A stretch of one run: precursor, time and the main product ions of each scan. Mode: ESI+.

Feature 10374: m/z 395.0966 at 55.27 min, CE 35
strong (>30%): 146.9387
medium (5-30%): 119.0187 165.0531 291.0777 377.2053
weak (<5%): 126.9853 231.1009

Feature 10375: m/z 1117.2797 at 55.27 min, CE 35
strong (>30%): 519.9434 617.2535 736.2192
medium (5-30%): 599.4419 615.1111 785.7519 793.0431 944.1995 978.3579 1099.2953

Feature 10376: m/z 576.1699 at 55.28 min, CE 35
strong (>30%): 395.1859 557.4302 558.4390
medium (5-30%): 259.2155 271.2570 373.4378 410.4725 520.0535 530.3510 548.4844

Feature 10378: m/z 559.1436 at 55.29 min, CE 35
strong (>30%): 515.3751 531.3405 541.4858
medium (5-30%): 293.1650 311.2020 355.1640 469.4012 498.9883 513.3663 544.4988

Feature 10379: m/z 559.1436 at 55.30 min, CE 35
strong (>30%): 311.2371 395.1859 523.3341 541.0950
medium (5-30%): 293.0425 377.0981 378.2278 455.2474 515.1931 542.4685

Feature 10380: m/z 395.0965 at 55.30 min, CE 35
strong (>30%): 146.9616
medium (5-30%): 164.9953 291.1069 377.1856
weak (<5%): 118.9277 127.0402 231.0845

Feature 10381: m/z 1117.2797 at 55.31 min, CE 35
strong (>30%): 519.3199 599.1426 617.2527
medium (5-30%): 555.2755 666.1123 807.3827 842.4203 1030.1729 1073.7102 1084.6929

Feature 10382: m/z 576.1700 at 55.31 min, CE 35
strong (>30%): 395.1610 558.6320
medium (5-30%): 501.1568 557.5864 560.0278
weak (<5%): 255.2103 410.2897 414.1216 480.1274 513.3414

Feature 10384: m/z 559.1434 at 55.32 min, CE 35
strong (>30%): 271.1619 293.2073 430.2831 513.4896 515.3499 520.5752 540.2921 541.4712 551.3157
medium (5-30%): 549.7823

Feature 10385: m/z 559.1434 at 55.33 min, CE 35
strong (>30%): 271.1461 311.8170 394.7930 395.4333 455.1998 480.0291 515.4034 541.4327 542.4587
medium (5-30%): 426.1885

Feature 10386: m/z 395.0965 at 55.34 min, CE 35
strong (>30%): 146.9615
medium (5-30%): 291.1881 377.1927
weak (<5%): 119.0322 126.9285 164.9720 231.0596

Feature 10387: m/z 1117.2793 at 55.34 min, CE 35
strong (>30%): 617.2878
medium (5-30%): 469.2010 538.2841 587.2385 598.5829 599.4978 620.2902 888.4952 1031.3998 1081.4849

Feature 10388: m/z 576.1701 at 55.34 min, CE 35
strong (>30%): 395.1106 558.4920
medium (5-30%): 557.3926
weak (<5%): 164.9953 261.2017 359.3366 413.1780 531.4981 541.2705 554.4262

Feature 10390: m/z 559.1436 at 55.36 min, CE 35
strong (>30%): 343.2153 361.1805 379.3563 423.3896 496.3361 530.3398 540.5689 541.5286
medium (5-30%): 350.1239 402.2473

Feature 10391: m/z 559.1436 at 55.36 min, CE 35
strong (>30%): 395.0846 541.3495 542.2828
medium (5-30%): 271.1029 393.3091 434.1949 455.2798 516.4912 522.9175 527.2785

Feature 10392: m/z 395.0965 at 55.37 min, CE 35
strong (>30%): 146.9599
medium (5-30%): 165.0275 291.1282 377.1952
weak (<5%): 118.9317 213.0137 231.0529

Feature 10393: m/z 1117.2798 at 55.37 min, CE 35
strong (>30%): 617.2101
medium (5-30%): 449.2639 491.5693 551.7463 558.1981 585.4668 599.2711 1019.4497
weak (<5%): 778.9675 1098.5343

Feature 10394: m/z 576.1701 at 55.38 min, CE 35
strong (>30%): 395.2056 558.6654
medium (5-30%): 557.5264
weak (<5%): 310.1690 311.1942 327.0531 411.4321 501.3629 547.4686 549.1126

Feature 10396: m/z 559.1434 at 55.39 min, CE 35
strong (>30%): 541.4520
medium (5-30%): 292.9694 412.2310 436.1562 477.5066 487.5195 515.2189 527.0107 529.3423 531.5317

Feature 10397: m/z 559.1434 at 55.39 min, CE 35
strong (>30%): 395.0803 455.4102 515.2632 541.2089 542.3203
medium (5-30%): 396.1586 397.0655 477.3339 523.5323 550.0242

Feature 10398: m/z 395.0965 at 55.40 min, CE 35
strong (>30%): 146.9554
medium (5-30%): 291.1266 377.2072
weak (<5%): 119.0193 126.9338 165.0995

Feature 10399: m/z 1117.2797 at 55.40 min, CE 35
strong (>30%): 617.2386
medium (5-30%): 491.4800 575.3690 585.2576 889.8359 920.4387 1073.4851
weak (<5%): 441.1868 897.9391 1081.5957

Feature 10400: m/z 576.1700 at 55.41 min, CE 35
strong (>30%): 395.1132 558.3625
medium (5-30%): 557.2211 559.1617
weak (<5%): 255.0745 273.1215 410.2684 514.9459

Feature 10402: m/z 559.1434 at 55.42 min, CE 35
strong (>30%): 515.5952 540.2386 541.3087
medium (5-30%): 293.0723 379.0362 404.2622 429.4617 444.5139 522.7754 530.5803

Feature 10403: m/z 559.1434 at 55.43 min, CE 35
strong (>30%): 395.2667 513.6641 541.3570 542.2875
medium (5-30%): 469.1990 485.8546 515.4104 519.1949 532.2252 550.4127

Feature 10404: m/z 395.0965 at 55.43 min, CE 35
strong (>30%): 147.0268
medium (5-30%): 291.1353 377.1491
weak (<5%): 118.9623 126.9366 165.0346 231.0816

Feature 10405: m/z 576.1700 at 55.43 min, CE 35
strong (>30%): 395.2148 558.5840
medium (5-30%): 557.1750
weak (<5%): 557.8417

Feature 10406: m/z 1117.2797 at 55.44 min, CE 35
strong (>30%): 617.3049
medium (5-30%): 449.2862 599.2037 789.1150 1054.2891 1080.4479 1099.5157
weak (<5%): 516.9811 567.6604 571.1500

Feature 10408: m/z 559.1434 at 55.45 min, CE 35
strong (>30%): 513.4371 540.3074 541.4313
medium (5-30%): 377.4156 395.1423 481.4128 496.1313 497.1642 531.0433 550.1715

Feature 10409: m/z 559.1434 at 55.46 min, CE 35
strong (>30%): 500.1315 541.3015 542.2524
medium (5-30%): 379.0923 395.1896 431.1563 473.2896 517.7291 523.3246 524.3397

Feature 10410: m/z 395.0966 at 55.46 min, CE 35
strong (>30%): 146.9685
medium (5-30%): 165.0665 291.1722 377.1046
weak (<5%): 119.0145 127.0023 231.0804

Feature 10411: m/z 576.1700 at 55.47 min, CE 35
strong (>30%): 395.2349 558.5853
medium (5-30%): 557.2435 557.9236
weak (<5%): 410.3216

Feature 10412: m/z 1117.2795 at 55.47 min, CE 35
strong (>30%): 617.0775
medium (5-30%): 427.0302 491.0041 548.1178 599.2440 620.4033 789.4935 924.3698 1098.7610 1099.3663

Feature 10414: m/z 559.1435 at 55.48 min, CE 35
strong (>30%): 395.2178 515.4138 523.3629 540.3409 541.3480
medium (5-30%): 291.2954 293.1982 367.4160 379.0311 512.3443

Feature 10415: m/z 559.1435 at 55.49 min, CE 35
strong (>30%): 293.1362 514.6173 528.2261 532.1993 541.2654 542.4127
medium (5-30%): 397.4806 421.9873 431.1704 515.4501

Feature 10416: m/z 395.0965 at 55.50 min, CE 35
strong (>30%): 146.9602
medium (5-30%): 291.1121 377.0966
weak (<5%): 119.0150 126.9643 165.0056 231.0897

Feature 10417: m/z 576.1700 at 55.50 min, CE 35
strong (>30%): 395.0771 558.5692
medium (5-30%): 410.1232 557.3348
weak (<5%): 502.3994 529.0466

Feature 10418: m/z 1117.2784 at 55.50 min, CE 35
strong (>30%): 617.2906
medium (5-30%): 351.3614 421.3719 527.3317 585.3533 599.2047 952.5844 1051.9774 1064.6833 1081.1011

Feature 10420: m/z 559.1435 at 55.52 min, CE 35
strong (>30%): 395.0498 514.8030 515.4889 540.4832 541.4295
medium (5-30%): 293.1085 310.2445 339.1732 525.5709 530.3716

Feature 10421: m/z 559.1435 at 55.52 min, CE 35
strong (>30%): 353.2065 379.1801 398.3439 431.4561 515.4490 516.2965 532.2849 541.2743 542.3259
medium (5-30%): 311.1597

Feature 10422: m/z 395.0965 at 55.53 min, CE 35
strong (>30%): 146.9774
medium (5-30%): 165.0437 291.1915 377.1188
weak (<5%): 118.9798 127.0787 231.0344

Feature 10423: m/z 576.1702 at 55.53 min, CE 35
strong (>30%): 395.1858 558.5861
medium (5-30%): 557.6028
weak (<5%): 410.2119 476.6833 531.2056 539.6400 547.5512 556.9806

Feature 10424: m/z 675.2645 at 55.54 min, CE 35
strong (>30%): 657.3539
medium (5-30%): 492.2753 639.4531
weak (<5%): 625.4012 643.2263

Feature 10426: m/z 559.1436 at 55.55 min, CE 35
strong (>30%): 310.1455 394.9458 413.2848 540.1321 541.3022
medium (5-30%): 293.1169 485.2650 497.5038 514.9557 523.3845

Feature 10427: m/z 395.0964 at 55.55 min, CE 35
strong (>30%): 147.0349
medium (5-30%): 291.1866 377.1157
weak (<5%): 118.9503 127.0494 165.0678 231.0865

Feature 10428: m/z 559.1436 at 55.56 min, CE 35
strong (>30%): 387.1389 431.0620 516.6558 532.0637 541.3765 542.3956 550.9059
medium (5-30%): 379.4647 514.6726 515.7420

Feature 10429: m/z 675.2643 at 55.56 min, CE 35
strong (>30%): 657.3092
medium (5-30%): 492.2894 639.4221
weak (<5%): 625.2687 643.3789

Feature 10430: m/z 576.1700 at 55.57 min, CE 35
strong (>30%): 395.2025 558.4916
medium (5-30%): 410.3502 557.2489
weak (<5%): 504.3298 514.4555 522.8425 541.0648 550.7924 553.3062

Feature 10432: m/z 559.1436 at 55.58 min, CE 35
strong (>30%): 310.2329 311.3524 379.2322 386.4086 523.2845 540.2166 541.6636
medium (5-30%): 293.0782 498.4081 515.3939

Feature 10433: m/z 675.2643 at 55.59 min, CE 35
strong (>30%): 657.3505
medium (5-30%): 492.2739 639.3784
weak (<5%): 625.4357 643.3574

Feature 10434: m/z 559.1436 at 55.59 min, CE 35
strong (>30%): 311.1562 499.7403 514.5637 515.4638 528.1953 532.3082 537.4572 541.5472 542.4069 550.3813

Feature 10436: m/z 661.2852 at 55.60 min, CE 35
strong (>30%): 629.2619 643.5407
medium (5-30%): 475.9495 504.2604 508.4319 538.1374 573.4143 611.3781 617.5018 642.7811

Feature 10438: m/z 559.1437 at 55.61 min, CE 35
strong (>30%): 310.2920 540.2147 541.2653
medium (5-30%): 311.1968 385.3011 414.3501 496.2159 515.2842 522.7836 549.6854

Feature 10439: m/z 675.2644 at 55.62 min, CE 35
strong (>30%): 657.3045
medium (5-30%): 492.2813 639.4661
weak (<5%): 625.3369 643.4524

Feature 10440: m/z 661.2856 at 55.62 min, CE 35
strong (>30%): 629.2842 643.4907
medium (5-30%): 504.3431 506.2339 538.2621 599.4926 611.2021 617.1060 617.7501 642.5660

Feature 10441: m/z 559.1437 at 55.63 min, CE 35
strong (>30%): 528.3432 532.2952 541.3825 542.3320
medium (5-30%): 293.1703 379.6757 416.3679 428.2668 524.2093 543.5161

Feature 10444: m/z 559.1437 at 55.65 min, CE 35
strong (>30%): 293.2513 310.2288 311.3382 386.2917 395.2797 414.3230 515.5255 540.3154 541.2994
medium (5-30%): 385.1409

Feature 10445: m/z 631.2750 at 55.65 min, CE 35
strong (>30%): 587.3440 613.2800
medium (5-30%): 464.3591
weak (<5%): 299.2431 434.2149 490.3462 595.2037

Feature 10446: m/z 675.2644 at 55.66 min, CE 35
strong (>30%): 657.3431
medium (5-30%): 492.3480 625.3674 639.3300
weak (<5%): 643.3314

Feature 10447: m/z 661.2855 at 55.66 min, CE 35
strong (>30%): 629.3899 643.3795
medium (5-30%): 499.1300 504.3087 538.0869 606.0496 611.3631 617.5261 625.2375 642.5458

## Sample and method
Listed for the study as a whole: Petroselinum crispum, blank sample
Acquired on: LTQ-FT (Thermo Fisher Scientific)
This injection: treatment: cultivation shelf grown, 34S labeled; cultivar: Paramount; tissue: shoot
Dataset: LC-MS analysis of parsley
Accession: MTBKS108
